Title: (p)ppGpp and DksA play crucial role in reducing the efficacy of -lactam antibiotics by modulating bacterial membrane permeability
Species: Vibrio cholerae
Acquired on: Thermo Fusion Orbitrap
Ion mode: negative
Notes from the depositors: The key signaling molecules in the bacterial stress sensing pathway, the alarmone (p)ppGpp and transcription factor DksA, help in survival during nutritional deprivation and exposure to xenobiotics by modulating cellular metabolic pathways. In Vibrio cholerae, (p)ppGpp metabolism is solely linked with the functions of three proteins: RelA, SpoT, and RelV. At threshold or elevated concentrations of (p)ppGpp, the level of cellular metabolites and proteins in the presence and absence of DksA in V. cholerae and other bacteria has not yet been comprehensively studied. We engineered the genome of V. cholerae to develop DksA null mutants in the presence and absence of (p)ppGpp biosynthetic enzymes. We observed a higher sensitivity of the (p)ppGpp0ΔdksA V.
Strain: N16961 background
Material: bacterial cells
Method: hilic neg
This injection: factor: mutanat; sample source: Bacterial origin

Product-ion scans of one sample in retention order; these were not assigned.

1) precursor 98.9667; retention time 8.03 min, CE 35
ms2 = {59.0135: 1.00, 60.9926: 0.21, 76.2372: 0.05}

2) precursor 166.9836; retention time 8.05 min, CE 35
ms2 = {106.0999: 0.37, 137.0291: 0.39, 138.9518: 0.54, 148.9729: 0.73, 166.9832: 1.00}

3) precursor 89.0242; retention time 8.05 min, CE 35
ms2 = {66.3837: 0.70, 67.9951: 0.65, 72.5973: 0.57, 76.1735: 0.65, 89.0238: 1.00}

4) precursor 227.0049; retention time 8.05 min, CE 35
ms2 = {59.0135: 1.00, 148.9728: 0.08, 166.9829: 0.17, 206.1494: 0.06}

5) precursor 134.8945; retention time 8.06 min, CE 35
ms2 = {59.0135: 0.40, 70.9815: 0.31, 95.9306: 0.28, 99.9254: 0.59, 107.0358: 0.46, 134.8941: 1.00}

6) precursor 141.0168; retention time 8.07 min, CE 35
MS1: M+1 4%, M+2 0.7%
ms2 = {59.0135: 1.00}

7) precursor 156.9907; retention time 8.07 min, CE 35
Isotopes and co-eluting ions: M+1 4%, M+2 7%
ms2 = {59.0135: 1.00}

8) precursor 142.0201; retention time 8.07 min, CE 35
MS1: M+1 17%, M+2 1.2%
ms2 = {59.0135: 1.00, 60.0168: 0.19}

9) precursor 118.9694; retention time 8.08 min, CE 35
ms2 = {59.0135: 1.00}

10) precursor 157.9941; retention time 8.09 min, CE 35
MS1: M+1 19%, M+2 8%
ms2 = {59.0135: 1.00, 60.0169: 0.24}

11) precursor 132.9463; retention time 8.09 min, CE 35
ms2 = {59.0134: 1.00, 61.1379: 0.25, 66.7394: 0.26, 71.0134: 0.27, 84.0383: 0.21, 88.7927: 0.23, 93.5952: 0.28, 96.7899: 0.25, 129.2482: 0.24}

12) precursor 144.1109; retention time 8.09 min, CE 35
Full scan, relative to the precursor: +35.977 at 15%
ms2 = {59.3140: 0.20, 60.0167: 0.34, 61.9880: 1.00, 79.5687: 0.19, 91.4676: 0.21, 98.9213: 0.20, 130.4148: 0.19}

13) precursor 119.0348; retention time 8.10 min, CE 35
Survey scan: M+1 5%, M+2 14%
ms2 = {59.0135: 1.00}

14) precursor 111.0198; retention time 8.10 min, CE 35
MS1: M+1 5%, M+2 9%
ms2 = {54.5167: 0.44, 67.8725: 0.48, 73.5216: 0.42, 79.9845: 0.48, 111.0194: 1.00}

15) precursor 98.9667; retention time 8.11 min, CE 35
ms2 = {59.0135: 1.00, 60.9926: 0.24, 69.6350: 0.07, 70.3198: 0.07, 76.2080: 0.06, 78.7482: 0.07, 79.3593: 0.06, 82.7456: 0.06, 84.2934: 0.08, 91.6220: 0.07}

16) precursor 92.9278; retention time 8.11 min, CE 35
ms2 = {53.0334: 0.37, 59.0134: 0.38, 59.8862: 0.38, 64.0062: 0.61, 65.0140: 1.00}

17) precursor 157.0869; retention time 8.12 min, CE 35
ms2 = {59.0135: 1.00}

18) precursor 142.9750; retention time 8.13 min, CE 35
ms2 = {59.0135: 1.00, 60.0169: 0.09, 60.9927: 0.02, 61.0178: 0.06, 80.9164: 0.03, 99.0059: 0.07}

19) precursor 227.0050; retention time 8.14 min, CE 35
ms2 = {59.0135: 1.00, 148.9726: 0.10, 166.9832: 0.28}

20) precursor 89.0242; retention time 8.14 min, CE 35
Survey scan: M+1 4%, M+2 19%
ms2 = {50.5460: 0.73, 58.2257: 0.75, 61.1639: 0.69, 89.0238: 1.00}

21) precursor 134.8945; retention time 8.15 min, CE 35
ms2 = {59.0134: 0.36, 92.0249: 0.25, 99.9252: 0.33, 134.8941: 1.00}

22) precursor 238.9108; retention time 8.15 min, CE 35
ms2 = {59.0135: 1.00, 116.9719: 0.02, 141.0166: 0.15, 150.0034: 0.02}

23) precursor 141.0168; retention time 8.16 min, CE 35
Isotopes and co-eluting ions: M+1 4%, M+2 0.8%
ms2 = {59.0135: 1.00}

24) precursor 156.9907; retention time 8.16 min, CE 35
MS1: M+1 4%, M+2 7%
ms2 = {59.0135: 1.00}

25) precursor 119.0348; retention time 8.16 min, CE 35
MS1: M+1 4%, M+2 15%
ms2 = {59.0135: 1.00}

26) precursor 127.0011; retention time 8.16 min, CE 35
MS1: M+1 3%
ms2 = {59.0135: 1.00, 73.9453: 0.03, 75.0809: 0.02, 121.9246: 0.03}

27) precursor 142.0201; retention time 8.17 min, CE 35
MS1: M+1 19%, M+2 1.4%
ms2 = {59.0135: 1.00, 60.0169: 0.20}

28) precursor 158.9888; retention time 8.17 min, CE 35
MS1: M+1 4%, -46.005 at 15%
ms2 = {59.0135: 1.00, 60.0167: 0.03, 61.0176: 0.05}

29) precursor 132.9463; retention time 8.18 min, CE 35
ms2 = {58.0037: 0.21, 59.0135: 1.00, 60.2636: 0.21, 78.4895: 0.22, 91.5802: 0.21, 106.8815: 0.21}

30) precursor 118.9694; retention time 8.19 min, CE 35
ms2 = {59.0135: 1.00}
